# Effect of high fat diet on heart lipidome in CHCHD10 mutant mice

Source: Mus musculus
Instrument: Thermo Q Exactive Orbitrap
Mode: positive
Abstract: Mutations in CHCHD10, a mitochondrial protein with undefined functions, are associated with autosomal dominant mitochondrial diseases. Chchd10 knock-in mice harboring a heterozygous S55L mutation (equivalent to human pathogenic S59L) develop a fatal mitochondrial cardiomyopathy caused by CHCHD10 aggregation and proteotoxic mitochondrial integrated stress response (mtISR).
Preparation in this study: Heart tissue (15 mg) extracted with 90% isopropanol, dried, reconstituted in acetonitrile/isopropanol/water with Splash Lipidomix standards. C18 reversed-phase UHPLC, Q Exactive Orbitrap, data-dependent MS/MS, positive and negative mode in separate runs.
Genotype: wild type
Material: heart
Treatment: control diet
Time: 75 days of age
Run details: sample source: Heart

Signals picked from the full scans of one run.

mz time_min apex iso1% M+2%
487.3518 6.50 6.9e7 26 4
509.3337 6.52 1.2e7 24 4
336.3254 6.52 1.1e7 23 2
376.3180 6.52 5.6e6 27 4
480.3085 6.54 2.2e7 24 4
480.3442 6.59 3.7e7 26 4
583.3235 6.61 7.8e6 30 6
682.3623 6.67 2.3e7 40 9
738.4245 6.67 7.6e6 48 11
659.2860 6.67 6.3e6 40 8
675.2602 6.67 5.7e6 34 11
654.3309 6.69 5.1e7 37 8
637.3044 6.69 4.5e7 37 8
352.3204 6.69 4.0e7 23 3
374.3023 6.69 8.6e6 24 2
335.2938 6.69 7.6e6 25 3
482.3602 6.75 6.6e6 27 3
510.3551 6.77 8.7e6 27 5
452.3730 6.77 5.7e6 28 4
438.2979 6.89 1.1e7 24 3
428.3736 7.00 7.5e6 27 4
352.3210 7.10 5.5e6 24 3
524.3713 7.16 1.2e7 29 6
524.3707 7.46 8.4e8 29 5
1047.7330 7.46 3.2e7 64 21
1069.7149 7.46 1.6e7 68 18
546.3521 7.48 6.9e7 30 6
562.3259 7.48 2.0e7 28 8
550.3858 7.54 8.8e6 27 7
354.3362 7.74 1.3e7 24 3
314.3413 7.74 8.3e6 21 2
482.3238 7.78 6.4e7 25 4
504.3055 7.78 1.4e7 27 4
336.3256 7.80 6.8e6 24 3
696.5252 7.90 6.3e6 42 10
652.4999 8.04 6.1e6 38 9
431.3837 8.31 1.5e7 27 4
408.3079 8.31 1.4e7 24 3
424.2818 8.31 6.1e6 25 7
885.3667 8.35 5.6e6 58 18
466.3293 8.48 6.4e6 25 4
431.3838 8.72 1.8e7 26 4
408.3080 8.74 2.4e7 25 3
771.6448 8.74 1.6e7 50 13
424.2819 8.74 7.9e6 24 7
270.2424 8.74 5.4e6 17 1
336.3258 10.50 5.7e6 23 3
338.3410 12.43 2.8e8 24 3
321.3146 12.43 1.3e7 27 3
675.6750 12.45 1.5e8 48 12
828.5524 12.63 9.2e6 55 17
878.5683 13.00 1.2e7 58 19
778.5368 13.49 2.4e7 50 -
854.5672 13.63 3.6e7 55 17
780.5514 13.63 1.7e7 48 14
804.5518 13.71 7.3e7 51 15
826.5333 13.71 6.6e6 45 17
937.5270 14.11 6.1e6 51 -
701.5571 14.13 1.6e7 41 12
754.5362 14.15 1.4e7 51 15
830.5672 14.21 2.1e9 54 16
852.5481 14.23 7.9e7 54 16
868.5227 14.23 1.9e7 57 19
599.5019 14.34 1.4e7 42 10
876.5568 14.34 1.4e7 50 -
859.5298 14.34 7.7e6 56 16
881.5124 14.38 7.7e6 51 16
780.5517 14.40 8.0e7 51 14
625.5177 14.50 1.7e7 45 10
885.5465 14.50 9.2e6 52 16
902.5728 14.52 2.3e7 55 17
907.5283 14.52 1.1e7 55 17
804.5518 14.54 4.5e7 51 -
762.5054 14.54 2.4e7 47 13
730.5364 14.56 4.1e7 44 12
880.5828 14.60 1.2e7 61 22
429.3719 14.67 5.6e6 32 5
792.5523 14.75 3.4e7 49 14
575.5023 14.75 5.6e6 49 11
856.5826 14.81 3.9e7 59 16
806.5678 14.87 8.2e8 51 14
828.5488 14.87 4.7e7 52 -
844.5232 14.87 1.1e7 50 23
878.5720 14.89 9.6e6 49 -
601.5180 14.93 8.6e6 45 10
832.5824 15.00 1.1e8 51 15
818.5670 15.00 2.3e7 52 18
854.5644 15.00 5.9e6 57 -
756.5523 15.02 1.0e8 47 12
788.5213 15.04 1.7e8 49 14
780.5526 15.04 5.5e7 50 -
810.5019 15.04 2.5e7 50 13
826.4763 15.04 6.3e6 53 17
689.5581 15.10 1.5e7 45 10
738.5060 15.24 7.9e6 47 12
782.5682 15.32 5.3e8 49 13
804.5495 15.32 3.3e7 50 -
814.5725 15.32 1.1e7 52 -
820.5231 15.32 7.4e6 45 27
570.5464 15.34 1.6e7 40 8
847.6018 15.34 9.8e6 43 14
852.5570 15.34 7.1e6 54 -
768.5529 15.43 2.0e7 48 14
882.5988 15.47 1.1e7 60 19
575.5026 15.49 2.7e7 40 9
764.5428 15.49 1.9e7 46 13
769.4985 15.49 1.2e7 47 11
747.5162 15.49 7.5e6 44 13
719.5686 15.53 5.7e6 43 11
531.4072 15.55 1.3e7 34 3
814.5366 15.65 8.2e6 47 27
788.5575 15.65 5.7e6 56 52
794.5677 15.67 1.6e7 52 16
786.5029 15.71 6.0e6 45 -
764.5207 15.73 3.1e7 48 14
778.5370 15.73 6.0e6 39 -
777.5350 15.73 5.7e6 - -
858.5988 15.74 3.8e7 55 17
755.5553 15.74 2.8e7 - -
756.5540 15.76 6.2e7 - -
854.5648 15.80 2.8e7 52 -
870.5384 15.80 7.2e6 49 17
776.5221 15.82 5.4e6 - -
744.5524 15.84 1.8e7 49 13
790.5378 15.84 9.1e6 53 14
828.5494 15.88 4.9e7 55 -
844.5248 15.88 1.1e7 46 18
806.5683 15.96 6.7e9 51 15
806.6466 16.00 4.8e7 40 -
806.4450 16.01 8.9e6 - -
742.5621 16.03 6.7e6 49 -
570.5465 16.05 3.3e7 36 6
759.5875 16.05 1.6e7 48 -
832.5828 16.13 9.2e8 53 16
740.5209 16.13 1.9e7 41 -
770.5675 16.13 1.0e7 49 -
651.5338 16.15 1.5e7 47 11
911.5604 16.15 7.7e6 55 -
928.5898 16.17 1.8e7 59 23
764.5204 16.17 8.5e6 - -
772.5263 16.22 2.9e7 52 16
854.5643 16.22 1.6e7 58 18
728.5180 16.32 5.6e6 44 13
706.5368 16.34 1.5e8 42 11
725.5555 16.34 2.9e7 41 12
794.5676 16.38 8.8e6 50 21
703.5740 16.40 6.4e8 44 11
858.5987 16.42 5.5e7 55 18
858.5262 16.42 1.5e7 56 20
836.5418 16.48 3.2e8 51 15
732.5528 16.48 2.4e8 44 11
738.6459 16.48 2.0e8 45 11
737.6401 16.51 9.0e6 - -
804.5500 16.55 2.9e7 51 -
782.5686 16.57 5.1e9 49 14
808.5210 16.67 8.5e6 51 -
830.5656 16.67 5.4e6 55 -
904.5894 16.69 2.8e8 52 15
627.5339 16.69 2.6e8 46 10
729.5896 16.69 3.8e7 46 14
909.5445 16.69 6.3e6 66 23
808.5834 16.70 2.0e9 52 15
887.5629 16.70 1.3e8 60 17
820.5829 16.70 2.2e7 53 17
764.5216 16.74 1.1e9 48 13
623.5032 16.74 1.6e7 48 -
930.6049 16.76 7.5e6 63 -
834.5987 16.78 1.1e8 54 16
786.5026 16.78 7.6e6 55 20
812.5164 16.84 8.5e6 45 20
790.5373 16.86 9.0e8 50 15
649.5182 16.86 1.2e7 54 -
790.5724 16.92 1.0e9 52 14
758.6401 16.92 2.4e7 37 12
758.6259 16.92 2.1e7 34 -
758.5687 16.95 3.9e9 46 13
780.5510 16.97 1.5e7 49 -
812.5428 16.99 4.9e7 54 15
880.5902 16.99 3.3e7 55 17
863.5633 16.99 1.9e7 58 23
603.5341 17.01 4.4e7 40 9
577.5184 17.03 1.3e8 40 9
766.5580 17.03 7.1e7 44 11
749.5328 17.03 2.8e7 46 13
816.5881 17.05 1.2e8 55 -
784.5838 17.07 1.9e9 48 14
820.5831 17.07 1.1e8 54 16
838.5570 17.07 1.5e7 51 15
816.5524 17.09 1.3e7 52 18
846.5981 17.09 7.7e6 67 -
705.5895 17.20 6.3e7 46 11
796.5822 17.22 1.9e7 49 15
762.5039 17.24 6.9e6 41 -
814.5729 17.24 6.3e6 49 -
792.5888 17.26 5.6e8 51 14
740.5215 17.26 2.0e8 44 11
860.6149 17.30 1.8e7 56 -
788.5471 17.30 1.3e7 54 -
818.6034 17.32 8.4e7 59 14
830.5657 17.32 1.9e7 47 -
808.5836 17.34 2.3e9 51 16
720.5526 17.34 3.0e7 42 14
766.5375 17.37 4.0e8 46 13
625.5189 17.37 6.5e6 37 -
753.6125 17.41 3.5e8 45 12
834.5987 17.43 3.0e8 53 -
792.5542 17.43 2.4e7 47 14
717.5895 17.43 2.4e7 44 11
752.6060 17.43 2.3e7 - -
629.5495 17.45 3.2e7 44 12
906.6050 17.45 2.8e7 57 13
889.5789 17.45 1.4e7 62 16
766.5730 17.47 5.9e8 48 13
746.5687 17.49 5.8e7 50 13
603.5341 17.51 2.2e7 43 11
804.5879 17.55 1.8e7 55 10
796.5833 17.57 1.5e8 53 14
716.5217 17.60 8.8e7 41 11
822.5987 17.60 2.9e7 55 16
770.5085 17.60 1.9e7 48 13
692.5583 17.60 6.8e6 53 13
748.5268 17.66 1.2e9 48 13
743.6058 17.66 1.1e7 50 15
607.5079 17.66 7.8e6 43 12
778.5360 17.68 3.4e7 52 16
742.5379 17.70 7.9e7 47 11
838.5575 17.70 7.0e7 52 16
814.5578 17.74 1.6e7 50 -
774.5418 17.76 5.6e8 51 14
718.5730 17.76 9.2e6 46 10
768.5888 17.78 1.8e8 50 13
742.5733 17.80 1.6e8 47 13
804.5880 17.80 1.8e7 59 22
796.5252 17.80 1.3e7 47 13
799.6043 17.80 8.2e6 22 -
794.6041 17.82 1.6e8 52 14
772.5839 17.82 7.0e7 47 9
820.6207 17.83 8.3e6 66 -
810.5995 17.85 3.3e8 53 14
860.6143 17.85 6.9e7 51 16
857.5839 17.89 1.7e7 34 -
834.7058 17.91 1.6e7 43 -
834.7293 17.91 7.6e6 - -
834.5995 17.95 6.7e9 54 16
856.5809 17.95 2.8e7 - -
766.5370 17.97 2.3e8 52 14
906.6050 17.97 1.0e7 49 18
629.5487 17.99 1.2e7 49 12
536.1647 17.99 8.5e6 45 25
550.6276 18.01 5.9e6 - -
711.5653 18.03 8.2e7 41 11
792.5529 18.04 2.8e8 49 13
872.5522 18.04 5.4e6 51 -
792.5888 18.10 2.1e8 50 -
744.5890 18.10 7.5e7 48 12
770.6037 18.12 2.3e7 51 11
724.5270 18.14 2.2e8 44 12
818.6041 18.14 1.7e7 50 -
754.5372 18.14 1.5e7 43 -
822.5991 18.16 2.4e7 52 19
756.5502 18.16 1.5e7 40 -
762.5381 18.16 5.9e6 56 17
734.5687 18.18 1.9e9 46 12
840.5730 18.18 2.3e7 53 16
750.5424 18.20 1.8e8 47 13
782.5659 18.24 2.6e7 55 -
760.5840 18.26 4.8e9 47 12
731.6054 18.27 2.2e8 44 13
513.5366 18.29 7.1e7 32 8
776.5574 18.29 2.3e7 53 -
531.5472 18.31 4.2e7 36 6
810.5994 18.35 4.6e9 52 15
832.5808 18.35 1.8e7 57 -
810.5195 18.39 2.6e7 51 -
862.6304 18.41 7.7e6 55 -
836.6143 18.43 7.5e8 52 15
818.5676 18.48 3.0e7 53 18
700.5266 18.48 2.8e7 48 13
762.5427 18.48 2.1e7 57 19
783.6380 18.48 5.8e6 39 -
792.5528 18.50 3.0e9 50 14
757.6211 18.50 1.4e8 50 12
651.5344 18.50 3.9e7 54 12
814.5338 18.50 1.8e7 - -
893.6717 18.50 7.2e6 51 -
753.5603 18.50 5.8e6 16 -
726.5428 18.56 1.8e7 52 13
815.5368 18.56 9.4e6 - -
790.5583 18.58 2.3e7 49 -
818.6038 18.60 9.6e7 53 -
786.5999 18.64 3.5e9 49 14
794.6030 18.64 5.1e7 60 -
605.5495 18.64 1.2e7 40 -
824.5547 18.66 5.7e6 54 -
786.5397 18.68 1.4e7 62 25
748.5826 18.68 8.4e6 - -
848.6146 18.69 1.3e8 55 16
808.5807 18.69 3.2e7 45 -
750.5424 18.73 1.6e8 49 13
780.5521 18.75 9.6e6 64 -
772.5240 18.75 6.0e6 58 -
682.5395 18.79 1.7e7 44 15
776.5577 18.81 3.8e7 52 -
824.6147 18.81 2.1e7 50 17
862.6300 18.83 2.4e8 55 17
718.5372 18.83 4.5e7 41 10
820.6201 18.87 4.9e7 59 -
796.6193 18.87 4.5e7 48 13
790.5321 18.87 1.7e7 49 -
768.5528 18.89 1.9e9 50 13
836.6812 18.89 9.4e6 - -
627.5338 18.91 3.3e7 48 14
836.6149 18.92 2.6e9 54 16
738.5435 18.92 6.0e6 36 -
794.5679 18.94 1.1e8 48 12
733.6209 18.94 1.4e7 49 15
748.5839 18.96 2.3e7 48 12
812.6151 19.00 8.9e8 51 14
718.5733 19.00 4.5e7 49 -
790.6101 19.00 1.6e7 49 -
774.5995 19.02 1.3e8 46 13
858.5960 19.02 1.1e7 58 18
744.5889 19.04 1.3e8 41 -
794.6048 19.04 6.6e7 50 -
824.6148 19.08 1.3e8 51 14
745.6210 19.08 1.1e8 43 12
792.6254 19.10 7.2e6 59 -
850.6298 19.12 2.0e7 53 15
766.5351 19.12 8.3e6 43 -
744.5536 19.14 3.1e8 44 10
802.5734 19.16 2.2e7 55 17
603.5350 19.16 6.9e6 47 12
520.5085 19.17 2.3e7 40 9
538.5190 19.17 1.4e7 43 8
776.5580 19.19 1.1e9 50 14
720.5894 19.19 1.2e8 44 11
771.6370 19.19 4.5e7 43 9
806.5681 19.19 4.4e7 53 19
746.6045 19.21 1.8e8 50 12
752.5580 19.21 8.6e7 47 -
782.5678 19.21 1.4e7 61 -
658.5396 19.21 1.3e7 47 13
635.5388 19.21 6.0e6 55 14
798.5394 19.25 2.2e7 53 15
888.6466 19.27 7.7e6 72 26
796.6194 19.29 4.0e7 50 12
684.5556 19.29 1.2e7 52 16
800.6149 19.31 8.2e7 50 14
822.6353 19.31 1.6e7 56 10
860.6126 19.31 8.3e6 55 -
838.6304 19.33 8.2e8 53 15
610.1836 19.33 2.6e7 55 36
770.6051 19.33 2.0e7 43 -
546.5241 19.33 8.8e6 50 -
608.5246 19.33 6.4e6 45 12
862.6302 19.35 9.9e7 55 -
564.5343 19.35 7.4e6 45 10
820.5839 19.37 2.2e7 53 18
653.5498 19.39 1.7e7 46 12
794.5685 19.40 1.2e9 52 15
816.5501 19.40 2.3e7 48 -
766.6107 19.40 5.8e6 48 -
770.5688 19.46 5.4e7 49 13
864.6447 19.46 2.9e7 - -
820.6196 19.52 2.2e7 51 -
634.5399 19.54 4.8e7 45 11
850.6302 19.54 4.2e7 58 17
782.5687 19.54 3.4e7 43 21
772.6205 19.54 2.8e7 52 14
617.5126 19.54 5.5e6 48 -
663.4528 19.56 2.1e8 47 11
764.5731 19.56 1.1e8 54 16
750.5584 19.56 4.3e7 49 -
680.4795 19.56 3.6e7 51 11
1187.7493 19.56 3.1e7 71 25
599.5030 19.56 1.9e7 45 9
1169.7372 19.56 9.9e6 63 26
736.5435 19.56 6.3e6 49 18
774.5419 19.56 6.2e6 54 -
723.5093 19.56 5.4e6 56 13
762.5999 19.58 5.4e8 47 11
752.5583 19.58 2.4e8 47 13
702.5424 19.58 2.8e7 50 14
779.5773 19.60 4.3e7 - -
826.6290 19.63 8.8e6 45 22
788.6153 19.65 3.1e9 50 13
865.6490 19.67 1.8e7 29 -
759.6368 19.73 7.6e8 48 13
781.6197 19.73 1.5e7 50 12
811.6668 19.75 8.2e7 52 15
796.5833 19.79 8.0e7 52 14
822.6349 19.79 8.1e6 58 -
814.6304 19.81 2.7e8 51 14
820.5834 19.81 1.5e7 54 20
770.5687 19.83 1.4e7 51 -
790.5753 19.83 6.5e6 62 15
785.6524 19.85 1.7e8 52 13
728.5580 19.85 6.3e7 45 12
532.4393 19.85 7.1e6 32 -
658.5399 19.87 3.6e7 46 -
